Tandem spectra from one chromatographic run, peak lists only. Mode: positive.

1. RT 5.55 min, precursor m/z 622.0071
331.9528:14 351.9602:18 393.9697:48 413.9738:24 415.9673:22 455.9897:24 475.9944:44 477.9908:45 540.0053:100 558.0161:30

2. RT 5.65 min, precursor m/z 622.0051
331.9586:17 351.9637:19 393.9653:35 413.9734:24 455.9857:35 475.9963:22 477.9910:32 540.0054:100 541.0131:16 558.0154:41

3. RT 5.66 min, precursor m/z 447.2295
150.9452:9 209.0193:19 313.2756:100 314.2799:24 315.2844:6 353.2650:21 354.2692:6 362.8501:7 415.2254:12 429.2432:8

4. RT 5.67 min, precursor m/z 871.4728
313.2762:22 314.2715:5 353.2685:4 415.2240:3 429.2357:4 447.2459:100 448.2506:28 449.2576:5

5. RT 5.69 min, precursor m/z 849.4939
112.9971:7 165.1179:3 169.0287:30 313.2751:100 314.2768:14 407.2569:4 529.2942:3 575.5054:6 706.3318:3 808.0094:3

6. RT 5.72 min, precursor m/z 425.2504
113.0012:13 169.0266:50 170.0278:3 187.0402:6 258.2661:3 313.2751:100 314.2759:27 315.2790:4

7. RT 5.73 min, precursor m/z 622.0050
331.9546:23 393.9684:29 413.9718:16 415.9740:17 455.9912:24 475.9895:30 477.9890:47 540.0053:100 558.0186:44 607.2512:15

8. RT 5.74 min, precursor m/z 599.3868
151.0763:20 165.0927:66 183.1166:19 203.1425:28 221.1555:100 247.1672:24 287.1992:26 327.2294:24 419.2941:19 519.3480:25

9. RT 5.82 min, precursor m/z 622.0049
331.9580:21 351.9655:14 393.9679:26 413.9798:23 415.9673:25 455.9835:29 475.9972:28 477.9820:29 540.0003:100 558.0137:34

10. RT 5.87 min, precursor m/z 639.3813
184.0770:100 315.2018:90 369.1434:79 488.2566:56 637.4256:60

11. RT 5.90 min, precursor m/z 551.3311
298.1676:100 318.2036:66

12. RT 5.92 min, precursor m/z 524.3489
125.0019:3 184.0745:100 185.0765:8 258.1103:4 341.3015:14 342.3062:3 447.2843:3 506.3614:16 507.3575:6 521.3118:2

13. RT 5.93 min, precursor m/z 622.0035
290.9290:18 331.9490:30 393.9695:48 413.9739:30 455.9908:29 457.9755:20 475.9986:29 477.9899:53 540.0055:100 558.0143:32

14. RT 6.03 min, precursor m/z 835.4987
123.1173:6 184.0720:5 239.2437:6 263.2442:9 313.2762:17 314.2775:6 337.2714:5 575.5036:100 576.5082:43 577.5127:14

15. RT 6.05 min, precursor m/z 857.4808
142.1186:4 203.0565:3 283.0219:100 284.0258:5 575.5060:20 576.4995:17 577.5178:3 597.4811:10 598.4784:4 615.4808:4

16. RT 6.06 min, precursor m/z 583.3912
161.1020:9 165.0961:14 211.1430:8 221.1477:11 283.2004:14 378.2495:10 425.2975:12 491.3524:100 492.3550:32 493.3552:12

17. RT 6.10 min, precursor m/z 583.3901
145.1022:8 157.0999:11 159.1171:18 165.0916:8 183.1128:11 221.1510:17 477.3301:9 491.3513:100 492.3510:24 493.3524:9

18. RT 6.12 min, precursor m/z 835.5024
123.1157:3 239.2392:6 263.2379:6 313.2744:8 314.2788:3 573.4865:4 575.2166:5 575.5039:100 576.5045:51 577.5062:11

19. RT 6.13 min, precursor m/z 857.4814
239.2371:7 265.0200:9 283.0218:100 284.0277:7 472.8376:5 575.5019:30 576.5028:21 577.4998:7 597.4877:5 615.5489:4

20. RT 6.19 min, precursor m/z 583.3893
165.0915:9 173.1292:13 203.1544:10 209.1310:12 221.1524:26 261.1826:10 283.2042:9 285.1894:8 491.3516:100 492.3525:26

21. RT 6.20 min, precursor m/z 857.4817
263.2522:9 265.0101:20 283.0176:100 284.0249:9 313.2691:7 575.5016:39 576.5095:17 577.5083:7 597.4775:11 598.4783:7

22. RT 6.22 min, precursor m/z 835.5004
123.1170:11 239.2353:7 259.1880:11 263.2451:7 313.2746:34 314.2808:6 497.4290:7 575.5012:100 576.4999:33 577.5092:13

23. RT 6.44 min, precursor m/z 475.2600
134.9869:19 341.3062:100 363.1788:20 381.2963:43 436.9647:15 442.2958:10 457.2558:31 458.2728:16 471.3434:13 473.3004:18

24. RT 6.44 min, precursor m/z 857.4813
283.0182:100 284.0258:17 301.0295:5 301.2026:6 415.2162:4 575.5031:44 576.5084:16 577.5156:7 718.3964:5 725.7108:5

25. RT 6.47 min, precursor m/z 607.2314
446.2076:23 447.2158:20 474.2051:21 475.2120:20 519.2339:78 520.2392:28 547.2320:100 548.2370:39 579.2593:75 580.2606:41

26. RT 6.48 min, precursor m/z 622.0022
331.9580:29 351.9546:19 393.9727:40 413.9747:25 415.9729:17 455.9899:30 475.9923:41 477.9879:29 540.0054:100 558.0187:45

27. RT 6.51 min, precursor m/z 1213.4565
184.0722:18 499.1442:5 519.2370:5 547.2544:11 579.2644:28 580.2587:7 607.2551:100 608.2607:45 609.2642:26 610.2773:5

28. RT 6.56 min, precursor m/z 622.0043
331.9550:29 351.9630:22 393.9724:55 413.9748:30 415.9743:22 455.9874:43 475.9931:41 477.9840:60 540.0068:100 558.0160:41

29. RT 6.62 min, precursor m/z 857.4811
184.0742:11 203.0548:8 283.0183:100 575.5066:35 576.5068:19 577.5135:11 597.4764:15 598.4983:9 615.4825:11 757.4776:7

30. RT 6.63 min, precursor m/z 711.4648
169.0238:10 199.1495:8 263.2457:14 337.2764:25 575.4826:8 597.4842:8 599.4976:100 600.5038:27 601.5084:11 603.5356:10

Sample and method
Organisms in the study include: Solanum lycopersicum, Capsicum annuum, Solanum umbelliferum
Mass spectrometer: micrOTOF-Q II
Study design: Untargeted LC-MS/MS metabolomics of dissected aerial tissues of nightshade plants (tomato, pepper, bluewitch nightshade) to map metabolite distribution across plant parts for 3D ion maps. Tissue types such as leaf, stem, flower and fruit are compared.
Sample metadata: material: stem; extract: ethyl acetate:methanol:water 2:2:1
Title: 3D Nightshades MTQ
